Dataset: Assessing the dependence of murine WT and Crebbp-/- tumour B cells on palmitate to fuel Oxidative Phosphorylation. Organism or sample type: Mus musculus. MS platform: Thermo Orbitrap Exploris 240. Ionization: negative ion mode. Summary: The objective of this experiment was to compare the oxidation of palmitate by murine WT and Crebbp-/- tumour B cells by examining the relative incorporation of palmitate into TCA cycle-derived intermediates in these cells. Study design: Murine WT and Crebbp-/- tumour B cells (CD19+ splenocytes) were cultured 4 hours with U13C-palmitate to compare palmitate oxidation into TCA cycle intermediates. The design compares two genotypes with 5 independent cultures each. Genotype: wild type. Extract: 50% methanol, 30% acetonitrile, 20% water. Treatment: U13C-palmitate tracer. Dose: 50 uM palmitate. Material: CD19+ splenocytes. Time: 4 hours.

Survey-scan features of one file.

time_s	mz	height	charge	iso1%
621	336.878	1.0e5	-	-
621	165.058	9.2e4	-	-
621	330.892	8.9e4	-	-
621	238.901	8.4e4	-	-
621	428.007	7.7e4	-	-
621	288.987	6.3e4	-	-
621	525.983	5.9e4	-	-
621	195.927	5.8e4	-	-
621	98.964	5.8e4	-	-
621	454.829	5.1e4	-	-
621	232.884	4.7e4	-	-
621	176.917	4.2e4	-	-
621	374.863	3.9e4	-	-
621	330.861	3.7e4	-	-
622	118.942	6.2e4	-	-
623	175.016	4.8e5	-	-
623	197.895	4.1e5	-	-
623	350.860	3.5e5	-	-
623	192.911	2.9e5	-	-
623	273.883	2.8e5	-	-
623	117.929	2.5e5	-	-
623	352.850	2.4e5	-	-
623	178.884	2.2e5	-	-
623	275.872	1.9e5	-	-
623	198.893	1.2e5	-	-
623	428.838	9.5e4	-	-
623	86.033	5.3e4	-	-
624	173.009	6.7e5	-	-
624	176.019	2.9e5	-	-
624	174.013	2.5e5	-	-
624	132.029	8.3e4	-	-
624	133.033	4.0e4	-	-
624	87.036	3.8e4	-	-
625	129.019	3.6e5	-	-
625	348.903	3.5e5	1	18
625	270.925	3.4e5	-	-
625	118.952	1.7e5	-	-
625	177.023	1.6e5	-	-
625	131.026	1.5e5	-	-
625	130.023	1.2e5	-	-
